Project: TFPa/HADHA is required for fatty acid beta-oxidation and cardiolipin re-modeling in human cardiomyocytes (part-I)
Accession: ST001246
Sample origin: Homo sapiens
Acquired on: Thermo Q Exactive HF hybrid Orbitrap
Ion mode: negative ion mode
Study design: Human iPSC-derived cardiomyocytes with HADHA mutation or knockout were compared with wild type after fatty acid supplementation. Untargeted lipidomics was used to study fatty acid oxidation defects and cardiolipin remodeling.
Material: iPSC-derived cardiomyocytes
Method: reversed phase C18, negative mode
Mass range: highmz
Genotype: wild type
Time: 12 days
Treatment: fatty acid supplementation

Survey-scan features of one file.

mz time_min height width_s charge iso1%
1604.1656 5.76 8.4e4 3 1 100
1557.1368 5.76 4.9e4 7 - -
1560.1978 5.76 4.2e4 2 1 111
1686.2098 5.76 2.9e4 4 1 71
1672.1804 5.76 2.4e4 4 - -
1559.1416 5.76 2.4e4 3 - -
1419.0749 5.76 2.4e4 4 - -
1576.1067 5.76 2.2e4 2 1 124
1423.1196 5.77 6.1e4 3 1 39
1535.1505 5.77 5.0e4 4 - -
1448.0418 5.77 3.8e4 3 - -
1632.1995 5.77 3.1e4 3 1 114
1609.1714 5.77 2.5e4 4 - -
1628.2063 5.77 2.1e4 4 - -
1516.1680 5.77 1.9e4 2 - -
1632.2209 5.77 3.5e4 2 1 101
1647.1672 5.77 2.0e4 4 - -
1610.1741 5.78 2.0e4 4 - -
1534.1463 5.78 5.9e4 4 - -
1566.1881 5.78 5.0e4 2 - -
1558.1343 5.78 3.3e4 3 - -
1372.0130 5.78 2.5e4 2 1 82
1608.1635 5.78 3.4e4 4 - -
1350.0321 5.78 1.0e5 2 1 68
1580.1536 5.78 9.9e4 6 1 87
1450.0576 5.78 7.3e4 2 1 83
1508.1331 5.78 6.6e4 3 1 41
1566.1738 5.78 5.3e4 4 1 56
1449.0446 5.78 4.3e4 3 - -
1594.1405 5.78 4.2e4 5 - -
1583.1415 5.78 3.5e4 5 1 110
1643.2369 5.78 3.4e4 4 - -
1418.0630 5.78 2.8e4 4 - -
1597.1385 5.78 2.2e4 3 - -
1648.1489 5.78 2.1e4 3 1 80
1228.0474 5.79 1.1e5 2 1 31
1280.8285 5.79 2.5e4 3 - -
1442.0568 5.79 1.9e4 4 - -
1586.2074 5.79 3.3e4 2 1 96
1431.0889 5.79 2.7e4 3 - -
1319.0709 5.79 2.4e4 3 - -
1268.8446 5.79 2.3e4 4 - -
1939.3472 5.79 1.9e4 2 - -
1600.2327 5.80 6.2e4 3 1 96
1307.0944 5.80 4.3e4 5 - -
1331.8179 5.80 4.3e4 3 1 70
1331.0996 5.80 3.8e4 6 - -
1279.8251 5.80 3.2e4 5 - -
1467.0601 5.80 2.3e4 2 - -
1940.3521 5.80 2.1e4 2 - -
1356.1403 5.80 2.1e4 2 1 81
1318.0650 5.80 1.9e4 3 - -
1398.0276 5.80 7.8e4 2 1 79
1294.0669 5.80 5.0e4 3 1 65
1988.3493 5.80 4.6e4 2 - -
1630.1889 5.80 2.8e4 5 1 74
1621.1627 5.80 2.2e4 3 1 83
1285.8136 5.80 2.4e4 3 1 72
1514.1509 5.81 1.3e5 6 1 66
1444.0749 5.81 9.9e4 3 1 96
1468.0740 5.81 5.4e4 3 1 83
1466.0566 5.81 3.0e4 2 - -
1628.9633 5.81 2.7e4 4 1 65
1965.3632 5.82 9.9e4 3 1 120
1540.1678 5.82 7.7e4 2 1 39
1490.0692 5.82 4.7e4 2 1 89
1460.1051 5.82 4.5e4 3 1 73
1516.0611 5.82 4.2e4 3 1 100
1987.3460 5.82 4.1e4 2 - -
1989.3520 5.82 3.6e4 2 1 47
1344.0817 5.83 6.7e4 3 1 94
1832.2934 5.83 2.9e4 3 1 108
1313.9300 5.83 2.1e4 4 1 96
1240.0568 5.83 1.3e5 3 1 81
1556.0562 5.83 3.2e4 2 1 67
1629.1648 5.83 2.9e4 2 - -
1252.8841 5.83 2.8e4 3 1 61
1440.0793 5.83 2.4e4 3 1 79
1309.0844 5.83 2.1e4 3 - -
1567.0946 5.83 2.0e4 4 - -
1433.0847 5.83 1.8e4 2 - -
1541.0852 5.84 4.1e4 2 - -
1550.0484 5.84 3.0e4 2 1 128
1510.1189 5.85 4.6e4 3 - -
1882.3094 5.85 4.4e4 4 1 132
1284.0686 5.85 2.0e4 5 - -
1592.1262 5.85 1.8e4 2 - -
1485.1085 5.85 1.7e4 2 - -
1541.0969 5.85 5.8e4 4 - -
1453.2973 5.85 4.6e4 3 - -
1491.0977 5.85 4.6e4 3 - -
1452.8689 5.85 4.0e4 2 - -
1475.1596 5.85 2.1e4 3 - -
1278.8198 5.85 2.1e4 2 - -
1419.1088 5.85 2.0e4 3 - -
1597.2283 5.85 1.9e4 2 - -
1266.0708 5.85 1.9e4 1 - -
1600.0574 5.86 7.0e4 4 - -
1347.0673 5.86 6.1e4 5 1 84
1364.9472 5.86 5.1e4 4 - -
1332.0820 5.86 4.8e4 2 1 73
1287.0738 5.86 4.5e4 4 1 99
1501.8042 5.86 4.0e4 3 - -
1453.2557 5.86 3.3e4 2 - -
1412.1447 5.86 2.9e4 3 - -
1388.9661 5.86 2.7e4 3 1 108
1318.0863 5.86 2.6e4 2 - -
1525.1807 5.86 9.1e4 3 1 54
1551.2003 5.86 3.3e4 3 - -
1501.8679 5.87 1.1e5 3 - -
1352.8663 5.87 2.9e4 1 - -
1250.8672 5.87 6.4e4 4 - -
1365.9512 5.87 3.5e4 4 1 51
1220.7849 5.87 1.9e4 1 - -
1602.0645 5.87 3.7e4 4 - -
1484.1062 5.87 3.2e4 4 - -
1414.1473 5.87 2.0e4 1 - -
1346.9172 5.87 1.9e4 1 - -
1502.3208 5.88 9.9e4 3 1 95
1363.9473 5.88 5.9e4 4 - -
1552.2030 5.88 2.4e4 1 - -
1320.8607 5.88 2.2e4 2 - -
1262.8292 5.88 1.9e4 4 - -
1292.8351 5.88 1.8e4 3 - -
1302.8480 5.88 1.8e4 4 - -
1316.0839 5.88 4.2e4 4 1 84
1251.8738 5.88 3.5e4 6 - -
1466.0933 5.88 1.7e4 2 1 118
1516.1084 5.88 1.0e5 3 1 95
1249.8618 5.88 7.0e4 4 - -
1601.0695 5.88 6.2e4 5 - -
1469.1253 5.88 6.0e4 4 - -
1274.8844 5.88 6.0e4 4 1 81
1321.8966 5.88 3.8e4 4 1 63
1502.3846 5.88 3.6e4 2 - -
1607.0752 5.88 3.4e4 3 - -
1584.0100 5.88 3.0e4 2 - -
1413.1505 5.88 2.9e4 3 - -
1260.8167 5.88 2.3e4 3 - -
1318.8512 5.88 2.1e4 4 - -
1245.8147 5.88 1.9e4 2 - -
1669.2269 5.89 2.7e4 5 - -
1215.7711 5.89 2.4e4 5 1 75
1579.9722 5.89 2.3e4 2 - -
1606.0746 5.90 2.5e4 5 - -
1587.0657 5.90 1.9e4 3 - -
1554.1182 5.90 9.5e4 4 - -
1513.1732 5.90 7.2e4 4 - -
1668.2254 5.90 2.9e4 3 - -
1540.0678 5.90 2.8e4 1 - -
1478.3155 5.90 2.3e4 2 - -
1336.8616 5.91 1.9e4 2 - -
1301.0870 5.91 1.3e5 3 - -
1413.8842 5.91 1.2e5 3 1 73
1457.1068 5.91 1.2e5 3 1 26
1555.1235 5.91 9.6e4 3 1 52
1213.7661 5.91 9.3e4 5 1 69
1451.0600 5.91 4.0e4 5 - -
1578.1600 5.91 2.8e4 12 - -
1493.1149 5.91 2.3e4 2 - -
1379.9903 5.91 2.3e4 12 - -
1582.0702 5.91 2.1e4 2 1 85
1576.0601 5.91 2.1e4 2 1 63
1614.1844 5.92 7.9e4 3 1 120
1355.8684 5.92 6.8e4 3 1 36
1568.0903 5.92 4.8e4 2 1 101
1527.1843 5.92 4.7e4 4 - -
1655.2713 5.92 4.0e4 2 1 98
1670.1597 5.92 4.0e4 2 1 111
1576.2759 5.92 3.7e4 2 - -
1399.8659 5.92 3.2e4 3 1 72
1387.8673 5.92 2.9e4 3 1 95
1646.1583 5.92 2.9e4 2 1 77
1561.2110 5.92 2.3e4 2 - -
1608.0741 5.92 1.9e4 3 1 78
1641.2563 5.92 2.1e4 2 1 112
1629.2552 5.92 1.9e4 2 1 106
1644.1496 5.92 1.7e4 2 1 93
1459.1612 5.92 6.4e4 5 1 93
1280.0845 5.92 1.9e4 3 1 48
1431.0934 5.93 1.2e5 5 1 49
1553.2053 5.93 8.1e4 2 1 82
1498.1164 5.93 8.0e4 5 - -
1567.1834 5.93 7.7e4 2 - -
1277.0879 5.93 6.8e4 4 - -
1606.1749 5.93 4.4e4 2 1 86
1373.0812 5.93 4.0e4 3 1 96
1499.1464 5.93 3.6e4 3 - -
1577.2752 5.93 3.3e4 2 1 55
1389.8431 5.93 2.5e4 2 1 81
1673.1749 5.93 2.3e4 2 1 71
1580.1378 5.93 2.2e4 5 1 98
1327.1042 5.93 1.8e4 3 - -
1461.1736 5.93 7.8e4 3 1 59
1327.8457 5.93 5.2e4 3 1 79
1620.1518 5.93 3.1e4 3 1 102
1632.2108 5.94 4.6e4 2 1 115
1645.2361 5.94 3.2e4 3 - -
1594.1329 5.94 7.9e4 3 1 86
1570.1312 5.94 7.5e4 2 - -
1635.2073 5.94 3.0e4 2 - -
1647.2167 5.94 2.7e4 1 - -
1555.2078 5.95 4.9e4 3 - -
1658.2370 5.95 4.8e4 3 1 95
1636.1820 5.95 3.6e4 3 - -
1619.2071 5.95 2.9e4 3 - -
1565.2145 5.95 6.2e4 2 - -
1647.2366 5.95 3.4e4 2 1 83
1524.1390 5.95 2.8e4 1 - -
1592.2276 5.95 3.4e4 2 1 78
1497.9053 5.95 2.6e4 4 - -
1498.9088 5.96 2.5e4 3 1 48
1462.1194 5.96 1.1e5 3 1 98
1566.2147 5.96 4.9e4 1 - -
1602.1708 5.96 2.4e4 2 - -
1662.2283 5.96 1.9e4 1 - -
1571.1387 5.96 9.5e4 4 1 88
1650.1902 5.96 8.6e4 3 1 96
1596.1472 5.96 6.9e4 3 - -
1551.1385 5.96 4.8e4 4 - -
1587.1893 5.96 3.5e4 3 - -
1637.1843 5.96 3.0e4 3 - -
1604.1836 5.96 2.8e4 7 - -
1653.1735 5.96 2.7e4 2 - -
1654.1542 5.96 1.8e4 2 - -
1732.1963 5.96 1.8e4 2 1 88
1591.2314 5.96 1.8e4 2 - -
1719.1817 5.96 1.8e4 2 1 52
1598.1410 5.97 5.0e4 5 - -
1601.1386 5.97 1.9e4 4 - -
1668.1745 5.97 2.6e4 5 1 60
1618.2569 5.98 9.9e4 3 - -
1597.1516 5.98 7.0e4 4 - -
1265.8461 5.98 6.0e4 4 1 81
1599.1293 5.98 3.3e4 4 1 83
1616.2260 5.98 2.8e4 3 - -
1623.1678 5.98 2.6e4 3 - -
1603.1884 5.98 2.5e4 4 - -
1508.1356 5.98 2.2e4 3 - -
1354.1240 5.98 2.2e4 3 1 85
1679.1908 5.98 2.0e4 3 1 46
1685.2443 5.98 1.7e4 3 1 68
1676.2079 5.98 5.3e4 3 1 110
1699.2635 5.98 3.1e4 3 1 100
1693.2044 5.98 2.7e4 5 - -
1602.2048 5.99 1.8e4 1 - -
1617.2504 5.99 1.0e5 3 - -
1561.2112 5.99 8.4e4 3 1 92
1690.2170 5.99 5.3e4 7 - -
1570.1318 5.99 4.8e4 1 - -
1619.2652 5.99 4.7e4 3 - -
1713.2761 5.99 2.5e4 3 1 80
1691.2261 6.00 4.5e4 4 1 79
1678.2090 6.00 3.6e4 3 - -
1687.2408 6.00 3.3e4 3 - -
1680.3391 6.00 3.3e4 2 1 126
1661.2843 6.00 2.3e4 2 - -
1663.1985 6.00 2.2e4 3 - -
1589.2361 6.00 1.9e4 2 - -
1567.1889 6.00 4.4e4 2 - -
1725.2761 6.00 3.8e4 3 1 109
1629.2117 6.00 3.1e4 6 - -
1666.3113 6.00 2.3e4 2 1 123
1741.2950 6.00 1.9e4 3 - -
1673.2287 6.00 1.8e4 3 1 68
1496.1063 6.02 9.8e4 3 1 87
1552.1677 6.02 4.6e4 6 1 142
1642.2469 6.02 4.6e4 4 - -
1521.1054 6.02 4.2e4 4 - -
1612.1300 6.02 3.5e4 1 1 122
1739.2912 6.02 3.3e4 3 1 111
1628.2146 6.02 3.3e4 4 - -
1630.2083 6.02 2.5e4 6 - -
1534.1176 6.02 1.8e4 3 1 83
1666.1865 6.02 9.1e4 5 1 49
1301.0853 6.03 1.9e4 3 - -
1555.1937 6.03 3.2e4 5 - -
1348.1217 6.03 2.3e4 3 1 38
1567.1422 6.03 7.5e4 3 - -
1586.1960 6.04 9.0e4 7 - -
1704.2242 6.05 1.1e5 4 - -
1612.1962 6.05 1.1e5 5 - -
1638.1702 6.05 8.2e4 4 - -
1586.1025 6.05 3.8e4 5 1 121
1303.0998 6.05 3.6e4 4 1 87
1568.1500 6.05 2.1e4 2 - -
1641.1468 6.05 4.0e4 6 - -
1779.2128 6.05 1.8e4 4 1 62
1639.1701 6.06 1.1e5 5 1 64
1613.2007 6.06 5.3e4 2 - -
1705.2205 6.06 5.1e4 5 1 33
1688.2119 6.06 4.6e4 6 1 109
1624.1435 6.06 4.3e4 4 1 105
1502.1540 6.06 3.9e4 3 1 93
1784.2245 6.06 2.5e4 5 1 102
1668.2615 6.06 2.4e4 3 1 114
1642.1312 6.06 2.2e4 4 - -
1721.2001 6.06 2.0e4 3 1 54
1649.2424 6.06 2.0e4 3 - -
1778.2028 6.06 1.7e4 5 - -
1719.2292 6.06 5.8e4 5 1 56
1561.1017 6.06 2.2e4 5 - -
1728.2407 6.06 2.1e4 4 1 104
1618.2517 6.06 1.8e4 1 - -
1646.2354 6.07 9.4e4 4 1 95
1269.0822 6.07 7.7e4 2 1 76
1663.2487 6.07 5.0e4 4 - -
1694.1968 6.07 2.4e4 8 1 65
1770.2075 6.07 2.3e4 3 - -
1628.1821 6.07 1.9e4 3 - -
1742.2618 6.07 1.7e4 4 - -
1576.1484 6.08 5.9e4 7 1 71
1574.1351 6.10 8.0e4 3 1 88
1510.0784 6.10 7.9e4 3 1 109
1446.0920 6.10 7.1e4 3 1 78
1536.0944 6.10 5.7e4 7 1 92
1564.1623 6.10 5.5e4 2 1 95
1480.1309 6.10 3.6e4 3 1 87
1656.1294 6.10 2.5e4 2 1 113
1670.1517 6.10 2.4e4 3 1 73
1277.8454 6.10 2.3e4 4 1 56
1560.0945 6.10 2.1e4 3 - -
1493.0722 6.10 2.1e4 2 - -
1504.1849 6.10 1.9e4 3 - -
1593.1087 6.10 1.8e4 2 1 46
1567.0971 6.10 1.7e4 1 - -
1331.9417 6.10 1.7e4 3 1 73
1437.1133 6.10 1.7e4 3 - -
1529.2054 6.10 6.8e4 3 1 84
1470.0887 6.10 6.5e4 3 - -
1535.1802 6.10 6.2e4 3 1 13
1210.8053 6.10 4.1e4 4 1 77
1365.0772 6.10 3.3e4 3 1 103
1468.0724 6.10 2.8e4 2 1 97
1484.1072 6.10 2.6e4 4 1 84
1442.1031 6.11 3.8e4 2 - -
1542.0706 6.11 3.6e4 2 1 94
1617.1522 6.11 3.0e4 3 - -
1545.0449 6.11 2.7e4 2 - -
1870.3284 6.11 2.1e4 3 1 123
1516.1734 6.11 9.2e4 1 1 86
1614.1696 6.11 7.8e4 4 1 87
1471.0923 6.11 5.5e4 3 - -
1518.0860 6.11 4.2e4 3 - -
1600.1603 6.11 3.5e4 4 1 80
1598.1766 6.11 3.1e4 4 - -
1562.1152 6.11 2.2e4 4 - -
1478.1162 6.11 2.1e4 3 - -
1492.0726 6.11 1.9e4 2 - -
1552.0515 6.11 1.9e4 2 1 74
1546.0405 6.12 2.4e4 2 1 43
1479.1747 6.12 2.1e4 3 1 75
1519.0987 6.12 3.8e4 3 - -
1622.1728 6.12 2.9e4 3 1 97
1599.1835 6.12 2.8e4 4 - -
1568.0873 6.12 2.7e4 3 1 78
1586.1301 6.12 2.6e4 4 1 102
1481.9066 6.12 2.3e4 3 1 78
1618.1554 6.12 2.0e4 3 1 46
1577.0889 6.13 1.9e4 3 - -
1570.0678 6.14 3.2e4 3 1 96
1612.1562 6.14 3.1e4 4 - -
1542.1725 6.14 1.0e5 16 1 75
1531.1211 6.14 4.8e4 4 - -
1550.1950 6.14 3.4e4 2 1 89
1641.1884 6.14 3.3e4 4 1 58
1545.1082 6.14 2.9e4 2 - -
1624.1823 6.14 2.8e4 4 - -
1578.0714 6.14 2.8e4 3 1 102
1648.1892 6.14 2.4e4 4 1 90
1576.0874 6.14 2.3e4 6 - -
1342.1048 6.14 1.8e4 3 1 78
1563.2320 6.14 1.7e4 3 - -
1583.0878 6.15 2.5e4 5 1 83
1613.1570 6.15 2.3e4 7 - -
1482.0881 6.15 2.0e4 3 1 98
1556.0934 6.15 1.9e4 2 1 108
1528.1118 6.15 1.1e5 6 - -
1530.1190 6.15 7.5e4 5 - -
1509.1327 6.15 6.3e4 3 - -
1591.1788 6.15 5.9e4 6 - -
1602.1020 6.15 5.4e4 5 1 92
1555.2211 6.15 4.3e4 4 1 107
1617.1825 6.15 2.2e4 6 - -
1502.1274 6.16 9.5e4 4 1 23
1569.1995 6.16 8.5e4 4 - -
1461.1076 6.16 6.5e4 4 - -
1576.2020 6.16 3.4e4 3 1 82
1670.0870 6.16 2.4e4 6 - -
1531.2269 6.16 2.3e4 2 - -
1599.0770 6.16 1.9e4 3 - -
1574.1834 6.16 3.2e4 2 - -
1575.0827 6.16 2.3e4 3 - -
1594.0981 6.17 8.4e4 5 - -
1588.0789 6.17 8.3e4 4 1 106
1505.2068 6.17 6.8e4 3 - -
1592.1886 6.17 5.0e4 6 1 56
1504.1177 6.17 4.2e4 5 - -
1570.2097 6.17 4.2e4 4 1 23
1510.1951 6.17 4.0e4 3 - -
